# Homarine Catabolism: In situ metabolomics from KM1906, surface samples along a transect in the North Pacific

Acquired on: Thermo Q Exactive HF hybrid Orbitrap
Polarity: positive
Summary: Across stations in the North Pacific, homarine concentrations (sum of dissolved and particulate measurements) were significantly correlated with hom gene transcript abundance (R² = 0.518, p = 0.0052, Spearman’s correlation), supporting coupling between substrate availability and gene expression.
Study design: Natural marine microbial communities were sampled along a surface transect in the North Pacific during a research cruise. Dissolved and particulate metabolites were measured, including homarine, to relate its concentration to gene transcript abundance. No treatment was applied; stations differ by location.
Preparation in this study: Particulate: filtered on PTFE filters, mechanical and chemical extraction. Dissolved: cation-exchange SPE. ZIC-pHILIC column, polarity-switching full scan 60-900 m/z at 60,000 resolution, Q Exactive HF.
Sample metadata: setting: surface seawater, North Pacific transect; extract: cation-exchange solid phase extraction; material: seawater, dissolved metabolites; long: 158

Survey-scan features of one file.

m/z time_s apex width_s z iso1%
251.223 573 1.6e4 10 - -
142.996 573 1.6e4 28 - -
230.175 573 1.6e4 48 - -
258.040 573 1.5e4 5 - -
180.102 573 1.5e4 8 - -
153.077 574 1.9e4 57 - -
147.080 574 1.6e4 34 - -
336.862 575 2.5e4 23 - -
332.186 575 1.8e4 57 - -
71.050 575 1.5e4 13 - -
133.105 576 2.3e4 25 - -
402.884 576 2.1e4 28 - -
369.135 576 1.8e4 35 - -
144.081 576 1.8e4 17 - -
414.839 576 1.7e4 14 - -
140.082 577 1.6e4 41 - -
183.161 578 2.5e4 89 - -
129.102 578 1.6e4 13 - -
384.359 579 1.6e4 35 - -
104.107 580 4.6e4 48 - -
134.081 580 4.2e4 18 - -
360.180 580 2.2e4 78 - -
205.061 580 1.9e4 12 - -
166.975 581 2.1e4 71 - -
249.185 581 1.5e4 20 - -
142.080 582 2.2e4 19 - -
148.097 582 1.8e4 17 - -
256.059 583 2.6e4 46 - -
60.058 584 5.5e4 18 - -
291.069 584 2.1e4 75 - -
227.336 584 1.9e4 27 - -
188.948 584 1.5e4 12 - -
357.098 585 2.0e4 23 - -
358.877 585 2.0e4 8 - -
185.117 585 1.7e4 19 - -
98.060 585 2.0e4 17 - -
300.977 585 1.6e4 12 - -
180.982 585 1.6e4 40 - -
106.053 585 1.6e4 21 - -
167.045 587 7.3e4 14 - -
187.144 587 3.1e4 16 - -
162.112 587 3.0e4 21 - -
149.035 587 1.9e4 11 - -
136.047 587 1.9e4 14 - -
179.064 587 1.9e4 79 - -
92.071 587 1.6e4 54 - -
212.033 587 3.4e4 66 - -
189.027 587 3.2e4 16 - -
228.123 587 1.9e4 27 - -
154.059 587 1.6e4 8 - -
140.107 587 1.5e4 17 - -
213.160 588 2.4e4 51 - -
158.081 588 1.8e4 37 - -
314.147 590 2.3e4 9 - -
188.092 590 1.8e4 26 - -
143.107 590 1.6e4 51 - -
60.058 591 4.1e4 20 - -
462.147 591 1.7e4 10 - -
68.050 591 1.6e4 48 - -
179.074 592 4.8e4 16 - -
146.118 592 1.8e4 15 - -
244.060 593 3.1e4 23 - -
253.028 593 2.8e4 19 - -
247.049 593 1.6e4 9 - -
117.139 593 1.6e4 13 - -
129.066 594 6.5e4 17 - -
178.107 594 2.3e4 43 - -
224.113 594 1.8e4 16 - -
122.081 596 1.9e4 28 - -
356.280 596 1.9e4 51 - -
422.869 596 1.8e4 21 - -
126.053 597 3.6e4 38 - -
196.060 597 3.1e4 15 - -
318.896 597 2.2e4 14 - -
102.055 597 2.1e4 19 - -
182.044 597 1.8e4 10 - -
332.185 597 1.7e4 9 - -
174.998 597 1.7e4 15 - -
102.067 598 1.8e4 42 - -
198.128 598 1.6e4 7 - -
156.150 598 1.5e4 24 - -
141.113 599 6.1e4 155 - -
143.045 599 2.6e4 13 - -
430.024 599 1.7e4 48 - -
396.395 600 1.9e4 12 - -
216.123 600 1.9e4 15 - -
314.147 600 1.7e4 13 - -
101.108 600 3.8e4 98 - -
182.048 600 2.0e4 97 - -
198.149 600 1.9e4 13 - -
319.930 600 1.9e4 36 - -
158.096 600 1.7e4 7 - -
244.263 600 1.7e4 14 - -
390.964 600 1.6e4 26 - -
230.175 600 1.6e4 5 - -
236.149 601 2.8e4 17 - -
239.026 601 2.0e4 21 - -
105.034 601 1.6e4 7 - -
188.027 602 2.2e4 67 - -
473.897 602 1.7e4 22 - -
124.100 602 1.7e4 6 - -
223.036 603 2.3e4 26 - -
147.080 605 1.7e4 21 - -
266.100 605 1.7e4 41 - -
154.050 606 9.3e4 15 1 12
136.039 608 2.9e4 10 - -
205.068 609 7.9e4 15 - -
232.060 610 2.0e4 11 - -
139.112 610 1.6e4 41 - -
60.058 611 3.7e4 6 - -
257.037 611 1.8e4 20 - -
268.118 612 1.9e4 8 - -
101.079 613 1.7e4 72 - -
141.983 613 1.7e4 21 - -
380.858 613 1.6e4 18 - -
210.930 613 1.6e4 9 - -
99.056 614 7.1e4 158 - -
108.045 614 2.5e4 5 - -
157.097 614 1.9e4 9 - -
73.085 614 1.6e4 49 - -
96.056 614 5.2e4 11 - -
120.056 614 4.9e4 10 - -
85.051 614 4.9e4 11 - -
69.045 614 3.7e4 14 - -
261.144 614 2.2e4 82 - -
159.022 614 2.1e4 12 - -
170.154 614 1.8e4 31 - -
135.067 614 1.7e4 7 - -
218.139 614 1.6e4 13 - -
213.093 614 1.6e4 7 - -
123.055 615 3.4e4 15 - -
160.982 615 2.3e4 20 - -
73.040 615 2.3e4 26 - -
113.060 615 2.0e4 76 - -
120.081 615 1.7e4 7 - -
159.065 615 1.7e4 50 - -
106.972 616 1.8e4 38 - -
90.055 617 7.2e4 18 - -
316.188 617 3.6e4 152 - -
200.968 617 3.1e4 7 - -
159.076 617 2.9e4 14 - -
222.950 617 1.8e4 23 - -
145.986 617 1.8e4 93 - -
72.045 617 1.6e4 6 - -
174.113 617 1.6e4 14 - -
125.082 618 1.9e4 40 - -
106.066 618 1.9e4 17 - -
124.051 618 1.8e4 39 - -
209.013 618 1.7e4 31 - -
202.144 618 1.6e4 8 - -
162.076 619 2.3e4 20 - -
155.118 619 1.8e4 31 - -
105.034 619 1.8e4 75 - -
319.930 619 1.6e4 32 - -
294.952 620 9.0e4 186 - -
158.097 620 1.7e4 16 - -
255.116 620 1.6e4 7 - -
60.058 622 4.6e4 14 - -
186.953 622 3.9e4 136 - -
110.060 622 1.9e4 53 - -
71.050 622 1.8e4 15 - -
142.086 622 1.6e4 10 - -
251.985 622 1.6e4 102 - -
354.939 623 1.9e4 43 - -
477.869 623 1.7e4 8 - -
294.877 623 1.7e4 49 - -
130.134 623 1.6e4 16 - -
134.081 624 4.0e4 20 - -
141.955 624 3.2e4 25 - -
382.130 624 2.8e4 22 - -
357.099 624 1.9e4 51 - -
214.984 625 2.7e4 101 - -
369.135 625 2.1e4 44 - -
140.143 625 1.9e4 80 - -
422.870 625 1.9e4 54 - -
216.160 626 1.7e4 11 - -
340.348 626 1.7e4 45 - -
266.101 627 2.3e4 24 - -
98.060 627 1.9e4 48 - -
318.896 627 1.8e4 29 - -
113.060 627 1.6e4 9 - -
136.112 628 1.6e4 11 - -
322.867 628 1.6e4 20 - -
97.065 629 2.3e4 32 - -
129.066 629 2.0e4 18 - -
120.066 629 3.7e4 21 - -
230.085 629 2.3e4 189 - -
252.046 629 1.7e4 20 - -
245.020 629 1.7e4 16 - -
97.017 630 7.5e4 114 - -
203.103 630 3.9e4 26 - -
291.994 630 2.2e4 11 - -
267.002 630 2.1e4 14 - -
139.112 630 1.6e4 13 - -
244.060 631 2.2e4 17 - -
223.038 631 2.0e4 14 - -
176.092 632 4.2e4 38 - -
254.004 632 2.0e4 10 - -
161.129 632 1.5e4 9 - -
144.081 633 2.1e4 65 - -
288.290 634 1.9e4 34 - -
183.102 635 1.5e4 6 - -
218.045 636 6.2e4 19 - -
335.978 636 4.6e4 69 - -
107.967 636 4.1e4 70 - -
111.039 636 1.6e4 14 - -
159.065 636 1.6e4 11 - -
95.019 636 1.6e4 25 - -
130.123 636 1.6e4 30 - -
106.075 636 1.6e4 19 - -
210.076 636 1.6e4 36 - -
227.201 637 1.7e4 13 - -
140.037 637 1.6e4 36 - -
141.066 638 2.2e4 20 - -
360.852 638 1.9e4 42 - -
115.076 638 1.8e4 160 - -
255.116 638 1.6e4 8 - -
124.039 639 6.3e4 16 - -
60.058 639 4.9e4 30 - -
208.934 639 4.0e4 78 - -
402.884 639 2.5e4 73 - -
556.842 639 2.4e4 19 - -
274.894 639 1.9e4 43 - -
452.881 639 1.9e4 36 - -
398.913 639 1.8e4 18 - -
113.060 639 1.6e4 7 - -
202.108 639 1.5e4 6 - -
268.893 640 1.9e4 24 - -
250.129 641 2.6e4 20 - -
111.081 641 2.1e4 16 - -
239.128 641 1.7e4 44 - -
300.977 642 1.9e4 46 - -
101.079 643 2.3e4 6 - -
171.102 643 1.6e4 7 - -
252.144 645 3.6e4 24 - -
322.867 647 1.6e4 10 - -
214.003 648 4.9e4 19 - -
249.013 648 1.9e4 15 - -
143.107 648 1.7e4 104 - -
158.081 648 1.5e4 31 - -
181.011 649 7.3e4 16 - -
129.041 649 2.8e4 20 - -
325.033 649 1.7e4 12 - -
182.027 649 1.7e4 11 - -
156.077 650 4.0e4 53 - -
132.043 650 3.5e4 17 - -
279.975 650 2.3e4 18 - -
420.332 650 1.9e4 118 - -
303.051 650 1.7e4 10 - -
183.102 650 1.6e4 27 - -
215.037 651 3.4e4 17 - -
147.074 651 2.3e4 16 - -
315.301 651 2.0e4 46 - -
193.053 652 7.5e4 14 - -
179.074 652 3.5e4 18 - -
176.007 652 2.0e4 16 - -
189.985 652 1.7e4 13 - -
159.065 652 1.6e4 8 - -
250.047 653 2.6e4 10 - -
131.051 653 1.8e4 14 - -
209.154 653 1.5e4 7 - -
288.059 654 2.3e4 12 - -
174.994 654 2.2e4 68 - -
369.958 654 2.2e4 19 - -
179.064 654 1.9e4 70 - -
529.928 654 1.7e4 15 - -
230.175 654 1.5e4 17 - -
171.074 655 4.1e4 15 - -
256.165 655 1.8e4 48 - -
255.116 655 1.6e4 17 - -
436.342 655 1.6e4 22 - -
222.113 656 2.3e4 16 - -
196.975 656 2.0e4 31 - -
384.359 656 1.7e4 49 - -
447.979 656 1.6e4 12 - -
177.030 657 4.8e4 17 - -
343.054 657 4.4e4 17 - -
112.095 657 2.1e4 11 - -
254.101 657 2.0e4 21 - -
227.329 657 1.9e4 18 - -
179.056 657 1.7e4 8 - -
106.052 657 1.6e4 36 - -
90.055 658 9.0e4 20 - -
107.061 658 1.8e4 30 - -
477.869 658 1.7e4 31 - -
170.154 658 1.5e4 28 - -
134.100 659 4.9e4 15 - -
212.040 659 3.2e4 19 - -
332.985 659 2.8e4 15 - -
234.040 659 2.3e4 20 - -
456.883 659 2.1e4 28 - -
276.978 659 1.7e4 18 - -
213.074 659 3.5e4 17 - -
245.113 659 3.4e4 19 - -
239.128 659 2.0e4 5 - -
186.197 659 2.0e4 36 - -
130.123 659 1.8e4 19 - -
369.135 659 1.7e4 31 - -
256.059 659 1.6e4 15 - -
366.109 659 1.6e4 27 - -
171.051 660 5.0e4 16 - -
243.002 660 2.0e4 19 - -
225.087 661 1.8e4 11 - -
375.117 661 1.8e4 21 - -
197.096 661 1.7e4 10 - -
233.056 661 1.7e4 15 - -
196.061 662 1.8e4 21 - -
242.045 662 1.8e4 19 - -
304.900 662 1.7e4 15 - -
396.395 662 1.6e4 46 - -
398.913 662 1.6e4 8 - -
210.930 663 2.1e4 82 - -
210.196 663 1.8e4 31 - -
188.948 663 1.8e4 94 - -
166.064 663 1.7e4 20 - -
452.881 665 2.1e4 24 - -
151.062 665 1.9e4 14 - -
332.186 665 1.8e4 11 - -
230.916 667 2.8e4 38 - -
105.043 668 7.6e4 207 - -
129.066 668 2.3e4 26 - -
209.048 670 2.0e4 18 - -
249.185 670 1.8e4 50 - -
174.113 670 1.7e4 13 - -
147.080 670 1.6e4 11 - -
261.143 671 1.6e4 41 - -
232.980 672 2.3e4 15 - -
99.067 672 1.7e4 16 - -
416.847 673 4.3e4 40 - -
392.960 673 1.8e4 20 - -
105.070 673 1.7e4 15 - -
161.009 673 2.4e4 47 - -
140.037 673 1.7e4 24 - -
299.943 673 1.7e4 24 - -
358.877 674 2.3e4 25 - -
360.852 674 2.1e4 21 - -
380.859 674 2.0e4 22 - -
172.097 674 1.6e4 48 - -
210.998 675 6.4e4 17 - -
60.058 675 4.9e4 36 - -
139.027 676 5.6e4 61 - -
480.862 676 2.0e4 9 - -
378.862 677 5.1e4 84 - -
176.034 677 3.7e4 14 - -
352.909 677 3.1e4 69 - -
473.897 677 2.3e4 15 - -
357.099 677 2.1e4 103 - -
422.869 677 1.9e4 21 - -
268.893 677 1.9e4 32 - -
217.004 677 1.7e4 29 - -
374.853 677 1.7e4 16 - -
139.112 677 1.6e4 33 - -
416.373 677 1.6e4 17 - -
219.936 678 1.5e4 21 - -
354.939 679 2.1e4 84 - -
318.896 679 1.7e4 24 - -
120.066 679 1.6e4 31 - -
147.076 682 5.8e4 17 - -
206.102 682 3.9e4 23 - -
238.986 682 2.2e4 64 - -
227.325 682 1.9e4 22 - -
142.996 682 1.7e4 33 - -
146.092 683 6.4e4 16 - -
204.087 683 2.1e4 18 - -
155.043 683 2.0e4 39 - -
113.060 683 1.6e4 35 - -
141.047 684 8.0e4 5 - -
246.099 684 1.6e4 9 - -
77.039 685 3.5e4 146 - -
130.050 685 3.4e4 19 - -
398.913 685 2.1e4 13 - -
656.948 685 1.6e4 20 - -
193.095 686 2.8e4 101 - -
246.108 686 1.8e4 15 - -
191.111 686 1.7e4 29 - -
106.066 686 1.5e4 27 - -
99.067 686 1.5e4 8 - -
86.097 687 2.0e4 25 - -
133.061 687 2.4e4 50 - -
125.082 687 2.1e4 46 - -
356.280 687 1.8e4 51 - -
121.076 687 1.7e4 20 - -
634.966 688 2.7e4 19 - -
648.963 688 2.5e4 22 - -
510.010 688 1.8e4 13 - -
114.066 688 1.8e4 147 - -
66.035 688 1.8e4 31 - -
202.180 688 1.8e4 35 - -
272.143 688 1.7e4 13 - -
243.207 688 1.5e4 9 - -
115.050 688 1.5e4 9 - -
432.031 689 7.7e4 15 - -
419.001 689 7.0e4 17 - -
530.992 689 4.4e4 15 1 35
749.068 689 2.4e4 11 - -
416.051 689 2.2e4 16 - -
256.165 689 2.1e4 23 - -
122.071 689 1.8e4 125 - -
412.994 689 1.7e4 16 - -
151.097 689 1.7e4 18 - -
